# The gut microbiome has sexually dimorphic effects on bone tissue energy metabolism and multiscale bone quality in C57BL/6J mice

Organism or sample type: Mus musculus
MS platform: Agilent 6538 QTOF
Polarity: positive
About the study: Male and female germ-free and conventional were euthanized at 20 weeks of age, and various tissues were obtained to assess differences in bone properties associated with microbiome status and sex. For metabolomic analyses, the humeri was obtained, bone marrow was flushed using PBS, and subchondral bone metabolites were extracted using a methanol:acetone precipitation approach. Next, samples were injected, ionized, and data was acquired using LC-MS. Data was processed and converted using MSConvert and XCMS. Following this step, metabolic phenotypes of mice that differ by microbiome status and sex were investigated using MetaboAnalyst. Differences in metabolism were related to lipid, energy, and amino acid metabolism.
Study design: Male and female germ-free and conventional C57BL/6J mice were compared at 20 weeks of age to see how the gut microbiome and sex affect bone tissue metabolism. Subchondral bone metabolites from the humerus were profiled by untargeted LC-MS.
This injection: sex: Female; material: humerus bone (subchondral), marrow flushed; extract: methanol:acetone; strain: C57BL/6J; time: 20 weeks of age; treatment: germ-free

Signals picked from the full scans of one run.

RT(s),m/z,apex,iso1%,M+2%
390,643.270,4.2e3,-,-
391,557.825,7.5e3,43,-
391,123.962,3.9e3,-,-
392,568.289,5.5e3,-,-
392,139.104,4.9e3,-,-
392,146.014,4.5e3,-,-
392,230.092,3.8e3,-,-
392,279.927,3.0e3,-,-
392,357.241,2.5e3,-,-
394,240.127,5.5e3,-,-
394,622.362,5.1e3,-,-
394,113.935,4.1e3,-,-
394,188.031,3.8e3,-,-
395,835.654,7.1e3,56,-
395,122.068,3.0e3,-,-
395,177.978,2.4e3,-,-
395,123.054,2.2e3,-,-
396,111.940,8.9e3,-,-
396,166.047,7.2e3,-,-
398,596.351,6.6e3,-,-
398,676.411,4.3e3,-,-
398,141.933,3.1e3,-,-
399,279.072,4.1e3,-,-
401,137.962,7.3e3,-,-
401,382.113,3.2e3,-,-
401,124.253,2.1e3,-,-
402,343.281,4.2e3,-,-
402,104.954,2.7e3,-,-
402,622.396,2.5e3,-,-
403,286.117,4.3e3,-,-
403,242.126,4.0e3,-,-
403,116.106,3.2e3,-,-
403,127.028,3.1e3,-,-
405,221.030,8.0e3,-,-
405,608.386,7.6e3,-,-
405,278.074,6.7e3,-,-
405,579.838,6.3e3,-,-
405,606.363,3.1e3,-,-
406,594.365,7.2e3,-,-
406,113.935,5.3e3,-,-
406,107.965,4.1e3,-,-
406,225.128,2.3e3,-,-
407,339.195,4.6e3,-,-
407,113.939,4.3e3,-,-
407,110.005,4.0e3,-,-
407,110.941,3.1e3,-,-
407,214.136,2.9e3,-,-
409,602.336,1.0e4,-,-
409,581.354,7.1e3,-,-
409,137.102,6.9e3,-,-
410,658.228,8.6e3,-,-
410,383.161,8.2e3,-,-
410,660.228,4.9e3,-,-
410,675.290,4.1e3,-,-
410,531.240,3.7e3,-,-
411,648.273,5.7e3,-,-
411,130.096,5.2e3,-,-
411,139.100,4.3e3,-,-
411,109.073,4.2e3,-,-
414,302.620,9.9e3,-,-
414,295.655,4.7e3,-,-
414,658.299,4.6e3,-,-
416,622.249,9.5e3,-,-
416,1135.657,6.2e3,-,-
416,312.630,5.7e3,-,-
416,624.272,5.0e3,-,-
417,116.069,9.8e3,-,-
417,612.312,5.2e3,-,-
418,560.300,6.3e3,-,-
420,280.649,7.8e3,-,-
420,1085.642,3.1e3,-,-
421,279.642,8.2e3,-,-
421,586.228,7.6e3,-,-
421,316.021,4.5e3,-,-
422,314.027,9.4e3,-,-
422,596.257,9.1e3,-,-
422,580.281,8.8e3,-,-
422,111.510,8.2e3,-,-
422,239.234,7.6e3,-,-
422,237.987,7.1e3,-,-
422,478.320,6.2e3,-,-
422,128.960,4.6e3,-,-
422,597.268,4.4e3,-,-
425,114.955,5.6e3,-,-
425,134.093,3.8e3,-,-
426,273.661,6.1e3,-,-
426,141.933,3.0e3,-,-
426,584.327,2.9e3,-,-
428,154.129,8.1e3,-,-
428,102.053,4.0e3,-,-
428,582.311,2.9e3,-,-
428,167.152,2.7e3,-,-
429,198.121,7.8e3,-,-
429,506.353,7.5e3,-,-
429,417.216,4.9e3,-,-
429,123.054,2.8e3,-,-
429,124.202,2.0e3,-,-
430,236.076,6.7e3,-,-
430,113.939,3.7e3,-,-
430,566.309,2.4e3,-,-
432,176.113,4.5e3,-,-
432,133.032,4.3e3,-,-
433,112.083,3.3e3,-,-
433,124.163,2.8e3,-,-
435,162.123,3.3e3,-,-
435,220.854,2.8e3,-,-
435,600.323,2.2e3,-,-
436,146.064,9.0e3,-,-
436,384.114,2.2e3,-,-
437,137.102,6.3e3,-,-
437,100.928,3.3e3,-,-
437,118.082,1.9e3,-,-
437,361.177,1.8e3,-,-
439,121.086,3.1e3,-,-
439,197.891,2.6e3,-,-
439,124.160,2.6e3,-,-
439,137.041,2.2e3,-,-
439,622.301,2.1e3,-,-
440,648.352,9.4e3,56,-
440,439.900,4.0e3,-,-
440,111.051,3.5e3,-,-
440,110.970,2.1e3,-,-
441,191.072,6.4e3,-,-
441,237.006,3.0e3,-,-
441,160.982,2.0e3,-,-
443,141.953,6.2e3,-,-
443,162.916,3.9e3,-,-
443,220.860,3.1e3,-,-
443,161.101,1.9e3,-,-
444,133.032,4.4e3,-,-
444,109.987,2.9e3,-,-
445,242.126,4.5e3,-,-
445,112.046,3.3e3,-,-
445,130.048,3.2e3,-,-
445,248.049,2.1e3,-,-
445,116.970,1.7e3,-,-
445,194.020,1.7e3,-,-
447,185.058,4.6e3,-,-
447,139.104,3.4e3,-,-
447,159.073,1.9e3,-,-
447,114.088,1.8e3,-,-
448,143.995,4.8e3,-,-
448,212.140,3.5e3,-,-
450,110.974,2.4e3,-,-
451,168.111,9.2e3,-,-
451,454.572,5.4e3,-,-
451,200.034,3.7e3,-,-
451,220.854,3.5e3,-,-
451,149.935,2.0e3,-,-
452,126.101,7.7e3,-,-
452,670.365,6.0e3,60,-
452,226.152,2.8e3,-,-
452,100.939,2.2e3,-,-
452,638.305,2.0e3,-,-
452,101.990,1.7e3,-,-
454,147.108,8.6e3,-,-
454,122.068,2.5e3,-,-
455,153.060,8.4e3,-,-
455,166.092,2.7e3,-,-
455,110.129,2.2e3,-,-
456,212.100,6.8e3,-,-
456,285.089,4.4e3,-,-
456,139.100,3.8e3,-,-
456,157.075,3.0e3,-,-
458,114.914,4.8e3,-,-
458,150.101,2.0e3,-,-
458,136.069,1.6e3,-,-
459,167.152,2.2e3,-,-
459,117.957,2.0e3,-,-
460,230.884,7.6e3,-,-
460,197.886,2.5e3,-,-
460,102.053,2.4e3,-,-
460,110.970,1.9e3,-,-
460,124.202,1.5e3,-,-
462,140.915,2.9e3,-,-
463,692.378,4.6e3,-,-
463,125.984,4.0e3,-,-
463,185.053,3.9e3,-,-
465,137.102,5.7e3,-,-
465,125.068,3.4e3,-,-
465,139.104,3.4e3,-,-
465,152.064,2.4e3,-,-
466,214.915,9.6e3,-,-
467,231.900,2.9e3,-,-
467,112.072,1.8e3,-,-
467,152.076,1.8e3,-,-
467,137.041,1.7e3,-,-
469,189.154,6.3e3,-,-
469,217.097,4.8e3,-,-
469,260.981,1.9e3,-,-
471,120.964,6.8e3,-,-
471,124.148,6.2e3,-,-
471,100.928,3.8e3,-,-
471,111.965,2.4e3,-,-
473,115.960,5.0e3,-,-
473,226.152,2.1e3,-,-
473,339.938,2.1e3,-,-
474,483.927,5.0e3,-,-
474,136.057,2.4e3,-,-
475,322.946,2.6e3,-,-
475,102.053,2.4e3,-,-
475,123.007,2.3e3,-,-
475,192.864,2.2e3,-,-
475,131.955,1.6e3,-,-
477,104.954,2.3e3,-,-
477,125.964,1.8e3,-,-
477,201.883,1.8e3,-,-
478,204.884,5.4e3,-,-
478,136.906,4.2e3,-,-
478,178.884,3.2e3,-,-
478,338.919,3.0e3,-,-
478,102.937,2.9e3,-,-
478,124.163,2.2e3,-,-
478,295.990,2.1e3,-,-
478,118.896,2.1e3,-,-
478,110.970,1.9e3,-,-
478,220.984,1.7e3,-,-
480,223.030,8.3e3,-,-
480,102.923,6.4e3,-,-
480,115.956,5.6e3,-,-
480,280.020,2.9e3,-,-
481,245.013,9.4e3,-,-
481,254.965,5.7e3,-,-
481,208.986,2.7e3,-,-
482,139.117,3.0e3,-,-
482,220.860,2.9e3,-,-
482,339.932,2.3e3,-,-
482,124.986,2.0e3,-,-
482,323.971,1.7e3,-,-
485,175.118,4.0e3,-,-
485,111.051,2.2e3,-,-
485,192.859,2.2e3,-,-
485,174.874,1.8e3,-,-
485,227.111,1.7e3,-,-
485,736.406,1.7e3,-,-
485,127.005,1.5e3,-,-
486,115.975,6.3e3,-,-
486,124.175,1.5e3,-,-
488,221.874,1.8e3,-,-
489,220.875,1.9e3,-,-
489,126.089,1.7e3,-,-
490,200.034,2.0e3,-,-
492,111.965,2.0e3,-,-
493,107.947,7.3e3,-,-
493,184.883,1.8e3,-,-
493,166.092,1.4e3,-,-
495,112.083,2.5e3,-,-
495,193.928,2.1e3,-,-
495,167.152,2.1e3,-,-
496,513.271,4.4e3,105,-
496,231.905,4.1e3,-,-
496,159.965,2.5e3,-,-
496,257.242,2.0e3,-,-
496,198.125,2.0e3,-,-
496,125.960,1.7e3,-,-
499,305.154,2.3e3,-,-
499,295.188,1.8e3,-,-
499,111.051,1.4e3,-,-
500,110.970,2.3e3,-,-
500,136.069,2.0e3,-,-
500,172.856,2.0e3,-,-
500,112.976,1.6e3,-,-
501,137.962,6.7e3,-,-
501,246.857,2.3e3,-,-
501,116.970,1.8e3,-,-
503,112.954,8.5e3,-,-
504,124.280,1.3e3,-,-
504,124.264,1.1e3,-,-
505,108.957,5.6e3,-,-
505,528.286,3.8e3,-,-
505,213.881,1.2e3,-,-
507,112.046,2.4e3,-,-
507,116.947,2.1e3,-,-
507,149.935,1.7e3,-,-
507,160.947,1.6e3,-,-
508,197.886,1.9e3,-,-
509,193.923,2.9e3,-,-
509,126.097,2.4e3,-,-
509,128.948,2.4e3,-,-
509,220.860,1.9e3,-,-
511,131.959,2.5e3,-,-
511,193.159,1.5e3,-,-
512,102.937,2.5e3,-,-
512,136.069,2.0e3,-,-
512,174.874,1.7e3,-,-
514,110.974,2.7e3,-,-
515,110.941,4.7e3,-,-
515,161.101,1.5e3,-,-
516,542.627,4.3e3,88,-
516,124.202,1.2e3,-,-
518,238.992,2.9e3,-,-
519,113.939,3.4e3,-,-
522,295.147,1.8e3,-,-
523,164.925,1.4e3,-,-
524,102.088,5.8e3,-,-
524,269.032,1.8e3,-,-
524,104.954,1.7e3,-,-
524,262.918,1.6e3,-,-
526,217.097,4.9e3,-,-
526,136.057,4.1e3,-,-
526,100.939,3.0e3,-,-
527,557.299,3.8e3,73,-
527,128.948,2.4e3,-,-
527,212.100,2.1e3,-,-
527,285.000,1.4e3,-,-
527,130.998,1.2e3,-,-
530,132.099,3.5e3,-,-
530,120.903,1.9e3,-,-
530,126.089,1.5e3,-,-
530,138.965,1.3e3,-,-
531,134.891,3.4e3,-,-
531,152.901,3.1e3,-,-
531,107.070,1.8e3,-,-
531,158.946,1.7e3,-,-
531,158.959,1.6e3,-,-
533,198.121,1.6e3,-,-
533,125.960,1.6e3,-,-
533,241.877,1.5e3,-,-
533,130.155,1.4e3,-,-
534,167.152,1.7e3,-,-
535,137.106,5.7e3,-,-
535,396.225,1.2e3,-,-
537,571.976,3.8e3,80,-
537,112.046,1.7e3,-,-
537,110.970,1.7e3,-,-
537,120.907,1.7e3,-,-
537,213.881,1.6e3,-,-
538,124.148,4.8e3,-,-
538,139.104,2.2e3,-,-
541,120.964,5.4e3,-,-
541,124.163,1.9e3,-,-
542,113.935,3.1e3,-,-
542,116.102,1.8e3,-,-
542,147.108,1.7e3,-,-
544,143.995,3.4e3,-,-
545,113.939,3.5e3,-,-
545,193.159,1.6e3,-,-
546,586.986,3.7e3,-,-
546,116.970,1.8e3,-,-
546,125.960,1.5e3,-,-
546,133.072,1.5e3,-,-
548,134.887,3.5e3,-,-
548,193.928,2.4e3,-,-
549,115.956,4.5e3,-,-
549,110.974,1.9e3,-,-
549,220.875,1.6e3,-,-
549,124.280,1.2e3,-,-
550,115.960,3.5e3,-,-
550,116.947,1.9e3,-,-
550,148.093,1.7e3,-,-
550,220.880,1.7e3,-,-
550,198.121,1.1e3,-,-
553,137.106,5.0e3,-,-
553,124.307,9.9e2,-,-
554,221.015,7.1e3,-,-
554,124.998,4.5e3,-,-
554,135.919,3.8e3,-,-
554,175.915,3.1e3,-,-
554,281.092,2.9e3,-,-
554,342.058,2.7e3,-,-
554,112.987,2.6e3,-,-
554,111.965,1.6e3,-,-
554,285.271,1.5e3,-,-
554,197.891,1.4e3,-,-
554,130.998,1.4e3,-,-
556,184.070,6.9e3,-,-
556,217.103,3.7e3,-,-
556,296.062,1.8e3,-,-
556,149.935,1.6e3,-,-
556,272.873,1.3e3,-,-
557,128.960,2.9e3,-,-
557,126.089,1.8e3,-,-
559,113.935,2.4e3,-,-
559,140.915,1.3e3,-,-
560,118.120,4.3e3,-,-
560,213.886,1.5e3,-,-
560,158.959,1.3e3,-,-
560,124.276,1.0e3,-,-
561,217.097,4.0e3,-,-
561,193.923,2.4e3,-,-
561,201.883,2.2e3,-,-
561,172.856,2.1e3,-,-
563,288.918,2.1e3,-,-
563,574.999,1.6e3,-,-
563,136.069,1.3e3,-,-
564,102.127,4.3e3,-,-
564,197.886,1.2e3,-,-
565,193.928,1.9e3,-,-
565,132.899,1.3e3,-,-
565,285.276,1.3e3,-,-
567,616.338,2.5e3,-,-
567,1221.972,1.1e3,-,-
568,116.069,2.1e3,-,-
568,164.925,1.9e3,-,-
569,116.970,1.5e3,-,-
569,111.073,1.4e3,-,-
571,112.046,1.2e3,-,-
574,137.106,4.6e3,-,-
574,170.087,2.1e3,-,-
575,630.675,1.9e3,-,-
